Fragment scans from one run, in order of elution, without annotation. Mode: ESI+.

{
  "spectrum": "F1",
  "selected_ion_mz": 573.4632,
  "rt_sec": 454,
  "data": [[59.0624,21.70],[155.1388,1.76],[182.1901,0.50],[183.1897,0.78],[327.2510,0.50],[328.2507,1.34],[355.2840,3.93],[356.2874,6.70],[383.3181,12.07],[384.3192,24.13],[403.2500,0.75],[411.3444,6.26],[412.3487,8.24],[413.2735,0.94],[415.2743,0.85],[453.1862,1.78],[468.4144,1.00],[538.4986,1.08],[556.3939,0.88],[556.4305,0.88],[573.4706,100.00]]
}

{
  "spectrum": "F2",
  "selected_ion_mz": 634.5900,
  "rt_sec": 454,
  "data": [[88.1138,3.09],[89.0622,2.89],[133.0858,5.04],[177.1091,2.35],[230.2386,3.26],[239.1504,15.88],[269.2277,2.26],[287.2399,5.84],[309.2785,4.58],[313.2724,29.57],[361.2733,4.08],[361.2995,3.93],[420.2370,7.07],[477.3140,4.02],[549.4116,2.87],[599.4999,10.88],[599.5197,12.19],[617.1910,3.05],[617.4324,10.10],[617.5068,15.61],[617.5497,6.67],[634.5975,100.00]]
}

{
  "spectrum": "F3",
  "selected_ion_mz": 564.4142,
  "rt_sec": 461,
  "data": [[97.1020,2.49],[111.1143,7.99],[120.9793,6.95],[174.9815,11.70],[193.0069,28.08],[361.1865,100.00],[547.3626,23.65],[547.3840,60.79],[547.4026,8.87],[564.4103,27.03]]
}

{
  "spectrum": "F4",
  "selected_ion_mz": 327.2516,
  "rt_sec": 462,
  "data": [[57.0753,13.23],[59.0636,2.75],[77.0406,1.88],[80.9744,0.64],[98.9858,5.69],[127.1106,8.46],[152.0608,4.41],[153.0706,7.96],[168.0552,2.78],[174.9947,3.78],[215.0274,7.34],[224.9728,2.14],[228.0868,8.09],[233.0397,6.54],[251.0494,6.79],[266.9831,5.84],[266.9972,3.50],[327.2549,100.00]]
}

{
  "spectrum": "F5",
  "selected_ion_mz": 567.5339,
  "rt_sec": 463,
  "data": [[69.0493,5.37],[88.1123,4.55],[95.0854,7.88],[177.1340,11.47],[247.2540,12.71],[265.2515,100.00],[267.2705,5.28],[283.2582,38.99],[283.2660,19.95],[283.2760,22.67],[284.2831,18.16],[285.2803,25.46],[300.3130,8.40],[310.3033,4.74],[312.3235,11.42],[531.5048,22.35],[549.5214,26.51],[549.5660,7.57],[550.3770,18.96],[550.4647,3.79],[565.7567,15.37],[567.5267,64.16]]
}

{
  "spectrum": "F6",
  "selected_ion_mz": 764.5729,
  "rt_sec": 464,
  "data": [[102.1283,14.50],[579.5312,36.50],[764.5679,100.00]]
}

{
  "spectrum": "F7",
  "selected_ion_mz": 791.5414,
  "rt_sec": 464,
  "data": [[59.0663,4.20],[87.0563,14.63],[129.1016,57.59],[184.0719,53.39],[185.0739,21.83],[685.4264,72.04],[731.1270,5.92],[791.5493,100.00]]
}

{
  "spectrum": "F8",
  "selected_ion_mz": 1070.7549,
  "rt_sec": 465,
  "data": [[551.3262,2.21],[607.3845,9.13],[663.4519,100.00],[680.4761,26.27]]
}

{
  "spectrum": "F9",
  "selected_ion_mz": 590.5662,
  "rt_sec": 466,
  "data": [[89.0604,3.33],[133.0864,3.75],[151.0984,0.64],[177.1119,1.66],[195.1223,26.64],[200.2371,5.10],[291.2271,0.61],[377.3267,3.22],[391.3437,2.38],[549.4141,1.37],[573.3718,0.54],[573.3960,1.05],[588.6739,2.05],[590.5715,100.00]]
}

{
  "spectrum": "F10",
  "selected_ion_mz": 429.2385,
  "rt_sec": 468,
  "data": [[88.1133,4.87],[238.9635,1.61],[324.8922,5.61],[369.1888,3.99],[383.3247,14.22],[429.2382,100.00]]
}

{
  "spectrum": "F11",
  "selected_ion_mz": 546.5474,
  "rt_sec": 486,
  "data": [[89.0620,6.76],[133.0858,3.98],[151.0956,41.82],[155.1424,2.97],[327.2535,3.60],[328.2557,3.68],[329.2568,4.65],[333.2944,3.15],[347.3191,4.28],[355.2830,16.82],[356.2878,33.86],[357.2239,2.67],[357.2897,46.26],[383.3159,5.54],[384.3175,23.56],[385.2484,2.51],[385.3199,41.28],[413.2866,3.95],[427.3092,6.12],[511.3697,3.40],[529.3672,6.30],[546.5456,100.00]]
}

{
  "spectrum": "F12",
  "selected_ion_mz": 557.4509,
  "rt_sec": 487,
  "data": [[59.0631,47.90],[59.0904,1.34],[89.0597,1.23],[133.0857,1.00],[167.0772,3.93],[167.1198,1.68],[167.1298,3.37],[177.1136,1.73],[310.2767,1.53],[373.1099,1.68],[413.2759,14.12],[496.9641,0.97],[497.2332,1.94],[497.4299,2.91],[539.4216,3.03],[540.4235,4.04],[540.5154,4.04],[557.4506,100.00]]
}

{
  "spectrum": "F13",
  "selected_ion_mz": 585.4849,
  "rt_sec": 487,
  "data": [[59.0637,41.55],[195.1840,4.30],[243.0169,2.06],[413.2788,5.36],[436.9933,3.68],[481.1715,2.89],[508.3425,4.96],[525.2165,4.03],[552.4537,3.10],[576.8471,3.17],[585.4862,100.00]]
}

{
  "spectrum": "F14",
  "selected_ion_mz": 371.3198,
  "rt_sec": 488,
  "data": [[59.0627,57.62],[73.0478,12.23],[129.0553,5.42],[166.9564,30.81],[268.9766,100.00]]
}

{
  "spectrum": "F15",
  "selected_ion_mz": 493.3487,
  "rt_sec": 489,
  "data": [[57.0720,0.70],[60.0841,1.86],[102.1293,27.61],[103.0910,0.81],[103.1322,7.67],[127.1140,1.05],[327.2544,9.81],[349.2275,4.23],[355.2858,2.51],[364.1700,5.08],[493.3514,100.00]]
}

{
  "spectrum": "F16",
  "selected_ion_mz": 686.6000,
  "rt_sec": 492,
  "data": [[88.1118,0.76],[149.0285,1.32],[149.0556,0.57],[279.1536,1.68],[282.0458,0.58],[296.1599,0.60],[342.0194,0.64],[343.0156,1.72],[391.2796,0.99],[401.9795,0.70],[429.0871,1.20],[430.0870,2.01],[431.0941,4.90],[574.5170,25.39],[621.3841,1.16],[626.4023,0.87],[635.3585,0.58],[635.3905,1.75],[651.4160,1.97],[668.4615,1.20],[669.4163,4.00],[686.6038,100.00]]
}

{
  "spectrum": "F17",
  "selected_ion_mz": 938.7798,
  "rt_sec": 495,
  "data": [[149.0235,11.52],[167.0338,4.46],[167.0693,2.30],[261.1500,3.12],[279.1595,7.48],[391.2832,100.00],[408.3093,3.97],[419.3508,18.20],[475.4129,33.45],[531.4810,6.67],[548.5032,54.30],[938.7828,23.56]]
}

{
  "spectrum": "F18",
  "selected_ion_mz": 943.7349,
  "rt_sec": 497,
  "data": [[413.2655,100.00],[553.3936,2.02],[553.4565,27.51],[943.7345,41.33]]
}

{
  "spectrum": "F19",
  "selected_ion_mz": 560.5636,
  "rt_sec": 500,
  "data": [[88.1125,8.15],[89.0619,6.69],[151.0964,43.02],[170.1325,6.60],[227.1282,3.70],[327.2553,4.19],[347.3082,6.47],[353.2656,4.90],[355.2841,18.81],[355.3149,3.82],[357.2541,3.56],[371.2423,15.33],[371.2728,6.69],[383.3148,7.08],[399.2769,23.12],[427.2965,6.58],[441.3207,15.80],[525.3871,7.62],[543.4078,7.08],[543.4404,7.76],[558.7784,4.10],[560.5613,100.00]]
}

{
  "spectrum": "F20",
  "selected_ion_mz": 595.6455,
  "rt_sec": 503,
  "data": [[57.0709,2.29],[59.0645,5.19],[88.1133,85.06],[97.0817,3.26],[191.1100,4.58],[205.1723,3.16],[276.1624,4.58],[413.2716,4.49],[458.0289,4.72],[462.4046,3.56],[488.0677,4.88],[495.3879,4.91],[508.5472,4.98],[518.4502,3.77],[518.4710,5.34],[553.4398,3.89],[560.5429,8.17],[578.4469,6.63],[578.4875,48.78],[578.5674,3.98],[578.6005,11.94],[595.6493,100.00]]
}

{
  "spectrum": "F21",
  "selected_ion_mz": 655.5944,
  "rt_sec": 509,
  "data": [[59.0617,15.64],[59.0698,4.17],[89.1145,1.02],[129.1011,4.93],[265.1489,14.14],[282.2596,1.82],[326.2209,7.84],[353.2664,2.04],[355.2880,2.04],[413.2707,26.46],[466.3976,11.71],[488.3688,2.40],[494.4242,9.65],[549.3974,9.53],[550.4890,2.55],[550.5287,7.64],[638.3084,29.47],[655.6035,100.00]]
}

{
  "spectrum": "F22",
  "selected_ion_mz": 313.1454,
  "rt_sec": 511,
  "data": [[91.0547,75.34],[98.9759,3.43],[105.0302,2.57],[121.0265,2.07],[149.0232,100.00],[205.0836,25.17],[269.0409,5.15],[271.9386,16.56],[289.9556,4.28],[296.1588,2.16],[313.1475,32.50]]
}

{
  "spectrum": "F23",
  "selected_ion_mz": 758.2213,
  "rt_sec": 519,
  "data": [[147.0652,1.15],[149.0448,0.65],[207.0322,1.06],[221.0836,3.03],[267.0001,0.60],[281.0508,14.45],[295.1021,0.87],[299.0612,2.49],[326.9642,1.21],[341.0178,6.56],[355.0709,5.42],[415.0363,4.76],[429.0879,8.39],[475.0020,0.55],[503.1070,12.73],[741.1902,0.60],[758.2195,100.00]]
}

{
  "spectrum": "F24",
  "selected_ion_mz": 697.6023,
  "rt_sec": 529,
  "data": [[59.0633,13.87],[307.1059,0.93],[307.2328,3.40],[413.2725,4.30],[413.3026,1.07],[530.4631,2.03],[531.1329,1.62],[580.5319,4.46],[581.5363,3.19],[582.5413,15.52],[582.5707,3.83],[583.4370,2.13],[600.4693,7.77],[620.2939,1.75],[637.1705,4.00],[637.2245,4.00],[637.5096,2.67],[645.4409,3.58],[657.2408,1.81],[679.2950,1.84],[680.4288,3.45],[697.6058,100.00]]
}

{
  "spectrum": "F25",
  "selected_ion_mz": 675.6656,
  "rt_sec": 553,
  "data": [[360.3523,54.05],[640.6279,100.00],[658.6387,3.30],[675.6655,16.31]]
}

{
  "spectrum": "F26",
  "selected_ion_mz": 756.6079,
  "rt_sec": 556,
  "data": [[337.2417,17.75],[355.2527,6.06],[360.3524,1.03],[397.2908,2.40],[416.3097,1.26],[696.5857,36.43],[714.5948,2.78],[756.6065,100.00]]
}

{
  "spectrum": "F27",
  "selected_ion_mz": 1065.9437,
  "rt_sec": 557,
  "data": [[149.0231,10.65],[167.0336,3.33],[261.1480,3.48],[279.1590,6.51],[360.3523,4.45],[391.2847,100.00],[408.3109,3.42],[640.6281,74.46],[658.6406,3.52],[675.6653,25.29],[1065.9386,21.15]]
}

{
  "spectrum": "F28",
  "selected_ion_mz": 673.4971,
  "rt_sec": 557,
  "data": [[358.3429,19.23],[590.1145,2.76],[638.6172,100.00],[664.6351,8.80]]
}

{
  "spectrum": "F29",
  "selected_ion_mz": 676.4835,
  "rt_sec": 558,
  "data": [[360.3533,11.73],[361.3568,9.99],[640.6304,15.01],[641.6325,100.00]]
}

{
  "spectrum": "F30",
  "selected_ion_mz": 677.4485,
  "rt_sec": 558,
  "data": [[360.3535,10.88],[361.3564,15.54],[362.3578,5.91],[640.6304,3.12],[641.6335,61.87],[642.6364,100.00]]
}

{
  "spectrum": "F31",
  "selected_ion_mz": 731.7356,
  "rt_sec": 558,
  "data": [[73.0773,5.83],[73.0897,8.74],[74.0984,100.00],[261.1173,5.51],[640.6170,60.40],[640.6419,34.51],[666.4221,52.79],[680.4329,17.78],[696.4896,18.00]]
}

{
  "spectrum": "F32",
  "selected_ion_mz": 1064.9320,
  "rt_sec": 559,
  "data": [[149.0234,10.85],[167.0340,4.24],[261.1473,5.30],[279.1559,7.87],[359.3364,3.94],[391.2853,100.00],[408.3150,6.92],[639.6194,57.08],[657.6530,5.49],[674.6570,26.22],[681.6355,3.73],[682.6473,3.73],[1061.5229,2.79],[1064.9302,45.51]]
}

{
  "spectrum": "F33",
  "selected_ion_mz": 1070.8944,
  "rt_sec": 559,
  "data": [[413.2676,92.43],[663.4571,2.24],[680.6221,100.00],[1070.9010,83.15]]
}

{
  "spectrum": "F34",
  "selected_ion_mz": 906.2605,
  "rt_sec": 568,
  "data": [[221.0844,2.53],[266.9979,0.54],[281.0511,3.10],[295.1059,1.35],[341.0191,4.11],[355.0697,11.08],[359.0300,0.61],[415.0366,1.07],[429.0879,15.76],[489.0545,0.71],[503.1066,1.60],[651.1437,0.52],[889.2268,1.27],[906.2579,100.00]]
}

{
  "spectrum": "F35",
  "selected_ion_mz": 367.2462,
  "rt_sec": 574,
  "data": [[88.1124,15.89],[89.1181,6.37],[105.0316,10.76],[202.0476,2.13],[220.9714,23.10],[247.8880,2.36],[262.9355,7.30],[263.0133,37.35],[279.0906,15.04],[280.0951,33.18],[306.9617,5.26],[307.0173,2.63],[367.2443,100.00]]
}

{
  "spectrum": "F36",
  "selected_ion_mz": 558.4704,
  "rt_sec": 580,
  "data": [[59.0634,17.91],[88.1132,100.00],[155.1409,4.42],[167.1278,2.94],[274.9503,3.77],[302.2946,2.96],[327.2584,2.06],[355.2884,29.17],[369.2583,12.83],[369.2972,18.57],[383.3199,24.48],[397.2475,3.40],[397.2971,21.80],[397.3558,4.53],[413.2667,5.77],[438.1927,3.57],[462.9584,4.89],[462.9919,4.89],[475.0073,3.71],[541.3794,10.58]]
}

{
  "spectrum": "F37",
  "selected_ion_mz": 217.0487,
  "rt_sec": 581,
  "data": [[54.9874,7.10],[56.9662,2.89],[57.9378,5.83],[71.9535,3.25],[97.9938,3.79],[98.9765,100.00],[115.9657,8.25],[116.9842,14.49],[133.9666,17.72],[157.0204,4.80],[157.9698,9.63],[158.0125,57.91],[158.0259,13.23],[173.0840,17.63],[175.9814,3.81],[175.9895,18.69],[176.0172,17.79],[180.9781,10.30],[217.0511,8.46]]
}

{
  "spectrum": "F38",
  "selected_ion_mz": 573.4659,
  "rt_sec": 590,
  "data": [[59.0628,18.07],[88.1133,2.52],[102.1285,7.35],[127.1122,2.55],[155.1418,5.98],[156.1455,2.65],[182.1921,3.05],[183.1870,2.68],[184.1781,2.40],[327.2505,4.34],[328.2587,4.10],[355.2874,18.50],[356.2878,20.79],[383.3151,66.11],[384.3203,100.00],[411.3468,15.47],[412.3491,43.02],[415.2752,2.30],[450.8364,2.40],[513.2200,3.84]]
}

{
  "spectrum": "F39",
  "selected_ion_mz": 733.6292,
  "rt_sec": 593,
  "data": [[59.0628,9.01],[88.1121,2.91],[365.2407,1.17],[549.8492,0.95],[689.2347,1.07],[689.2532,0.53],[698.6845,2.15],[716.5181,2.17],[733.6226,100.00]]
}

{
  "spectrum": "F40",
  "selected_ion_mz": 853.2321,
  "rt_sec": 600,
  "data": [[297.0601,1.18],[547.7681,4.60],[548.7331,1.20],[548.7701,33.52],[548.8252,0.80],[549.3398,1.34],[549.7748,24.87],[550.7846,2.47],[579.5330,4.19],[581.8454,0.82],[611.8719,2.04],[612.8827,17.64],[613.8872,12.65],[688.8842,0.90],[757.0994,2.20],[801.6313,3.23],[817.6608,5.54],[850.4830,2.00],[853.2271,100.00]]
}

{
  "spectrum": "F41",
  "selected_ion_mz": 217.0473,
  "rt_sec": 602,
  "data": [[54.9887,4.90],[56.9688,3.53],[71.9511,3.14],[97.9940,5.50],[98.9757,100.00],[115.9638,7.21],[116.9480,2.10],[116.9865,7.63],[129.0681,2.00],[133.9744,8.98],[155.0704,2.75],[157.0170,5.97],[157.9743,5.98],[158.0121,86.23],[173.0777,3.25],[175.0600,2.10],[175.9867,12.74],[176.0212,10.76],[180.9805,2.61],[200.1057,2.24]]
}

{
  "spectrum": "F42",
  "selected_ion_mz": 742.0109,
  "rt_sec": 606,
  "data": [[468.4077,0.61],[496.4373,0.71],[523.4681,0.70],[524.4710,0.90],[559.8234,0.52],[576.8488,1.13],[577.8515,24.80],[659.9258,11.91],[663.9104,0.57],[706.6813,0.72],[739.6461,0.50],[742.0068,100.00]]
}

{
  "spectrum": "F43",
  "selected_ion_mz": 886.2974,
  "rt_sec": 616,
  "data": [[580.8297,4.10],[581.8342,50.29],[582.8388,4.63],[612.8834,2.31],[613.8908,26.59],[614.8945,2.24],[886.2939,100.00]]
}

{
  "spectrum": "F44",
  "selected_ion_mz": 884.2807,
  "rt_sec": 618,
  "data": [[554.2106,1.38],[578.7899,0.70],[579.7903,0.71],[579.8213,25.22],[580.8015,1.41],[580.8276,16.60],[581.8175,1.41],[581.8354,1.24],[581.8533,2.12],[610.8713,10.14],[611.8804,5.62],[611.8966,1.63],[612.8438,2.18],[612.8840,7.26],[613.8824,4.72],[823.8971,1.68],[824.3054,2.52],[884.2773,100.00]]
}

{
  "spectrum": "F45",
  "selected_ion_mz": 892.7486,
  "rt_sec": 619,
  "data": [[323.0942,13.68],[339.0918,4.72],[575.3775,26.71],[591.3729,9.87],[593.3856,8.53],[710.7149,3.52],[815.6270,7.82],[815.6697,2.32],[827.6607,55.62],[845.6694,54.54],[857.7079,100.00],[875.7152,33.64],[892.7473,76.46]]
}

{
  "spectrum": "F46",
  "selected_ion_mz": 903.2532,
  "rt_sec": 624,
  "data": [[596.8566,2.97],[597.8632,53.20],[598.8657,100.00],[599.8702,4.94],[613.8896,25.09],[614.8943,52.01]]
}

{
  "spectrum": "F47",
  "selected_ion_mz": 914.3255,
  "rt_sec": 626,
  "data": [[608.8605,3.28],[609.8657,36.69],[610.8726,38.84],[611.8789,29.69],[612.8843,17.07],[613.8893,7.82],[614.8950,1.01],[914.3254,100.00]]
}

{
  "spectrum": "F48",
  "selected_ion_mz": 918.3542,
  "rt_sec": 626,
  "data": [[611.9103,6.68],[612.8837,36.21],[613.8888,100.00],[614.8974,35.25],[615.5142,7.79],[615.8942,7.42],[915.4001,5.00],[918.3474,82.62]]
}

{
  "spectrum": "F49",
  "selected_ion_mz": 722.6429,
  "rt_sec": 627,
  "data": [[123.1150,2.60],[149.1314,2.77],[151.0737,3.63],[153.0899,3.04],[191.1795,3.81],[205.1214,3.41],[219.1379,4.25],[293.2842,6.73],[445.3635,4.87],[445.3771,3.83],[459.3843,2.92],[485.4026,9.08],[499.4283,4.98],[513.4330,7.11],[581.5365,3.46],[607.5685,2.61],[649.5638,2.70],[687.7284,2.78],[705.4689,4.72],[705.5097,3.21],[705.6078,28.12],[722.6452,100.00]]
}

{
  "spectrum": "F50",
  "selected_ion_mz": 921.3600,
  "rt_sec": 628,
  "data": [[612.8859,3.18],[613.8923,18.71],[614.8960,60.45],[615.8996,100.00],[616.9022,88.53],[617.9042,3.31],[632.8569,3.94],[633.8612,3.31],[918.3507,6.21]]
}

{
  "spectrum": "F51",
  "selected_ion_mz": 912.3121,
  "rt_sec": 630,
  "data": [[606.8527,2.00],[607.8533,22.81],[608.8602,25.63],[609.8668,22.68],[610.8719,17.64],[611.8779,12.08],[612.8839,7.13],[613.8906,3.04],[912.3134,100.00]]
}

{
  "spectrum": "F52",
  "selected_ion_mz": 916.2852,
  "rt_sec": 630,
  "data": [[610.8737,11.78],[611.8788,100.00],[612.8862,93.98],[613.8915,42.06],[614.8939,4.96]]
}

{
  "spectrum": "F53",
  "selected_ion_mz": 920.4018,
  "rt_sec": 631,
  "data": [[612.8859,3.96],[613.8930,36.26],[614.8955,88.61],[615.8988,100.00],[616.8977,5.57],[917.3954,2.31]]
}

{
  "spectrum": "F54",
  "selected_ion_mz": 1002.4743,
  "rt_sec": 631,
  "data": [[100.1096,2.36],[102.1287,85.85],[103.0861,3.83],[103.1328,6.63],[613.8989,11.67],[916.2544,4.28],[920.2441,15.21],[920.2871,100.00],[958.2873,10.21],[999.1618,2.98]]
}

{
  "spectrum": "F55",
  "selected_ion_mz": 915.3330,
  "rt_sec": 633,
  "data": [[609.8640,3.16],[610.8711,33.13],[611.8780,34.99],[612.8839,21.70],[613.8876,8.23],[614.8943,1.11],[915.3308,100.00]]
}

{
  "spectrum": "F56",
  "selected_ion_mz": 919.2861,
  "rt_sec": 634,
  "data": [[612.8840,4.54],[613.8900,54.51],[614.8942,100.00],[615.8987,6.13],[902.3405,2.12]]
}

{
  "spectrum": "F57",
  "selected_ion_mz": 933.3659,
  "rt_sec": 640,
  "data": [[431.7203,0.76],[611.8906,1.95],[612.8873,14.88],[613.8944,12.04],[627.8887,1.83],[627.9112,3.04],[628.9111,33.06],[629.9183,19.06],[630.9183,2.75],[644.7086,1.23],[645.9401,1.70],[710.1528,1.29],[811.0934,0.69],[829.1055,1.40],[873.0355,0.72],[873.1058,2.69],[873.4275,0.72],[873.4521,1.08],[915.9223,1.84],[915.9714,3.67],[933.3701,100.00]]
}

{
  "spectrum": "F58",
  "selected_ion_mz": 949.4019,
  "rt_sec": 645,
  "data": [[611.8712,1.20],[612.8859,12.43],[613.8951,9.12],[614.8912,0.72],[643.9395,1.93],[644.9430,30.10],[645.9502,15.60],[646.9529,2.12],[949.4030,100.00]]
}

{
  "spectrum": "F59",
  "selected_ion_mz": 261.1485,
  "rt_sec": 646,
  "data": [[54.9875,6.78],[97.9923,4.42],[98.9761,100.00],[99.9783,22.08],[116.9884,5.79],[140.0019,16.90],[141.0030,14.83],[142.0338,4.79],[158.9973,22.37],[159.0274,4.22],[159.0384,4.50],[159.9972,16.09],[160.0417,12.14],[177.0019,7.12],[177.0456,8.32],[200.0176,4.73],[200.9657,6.33],[201.0261,10.75],[201.0651,15.65],[219.0615,4.95],[226.1619,4.03],[242.9451,13.56]]
}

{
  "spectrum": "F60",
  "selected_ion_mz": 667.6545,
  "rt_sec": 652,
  "data": [[147.1167,2.20],[161.1317,2.59],[369.3510,70.31],[370.3547,100.00]]
}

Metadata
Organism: Homo sapiens
Material: vitreous body
Clinical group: retinal detachment
Method: positive mode
Dataset: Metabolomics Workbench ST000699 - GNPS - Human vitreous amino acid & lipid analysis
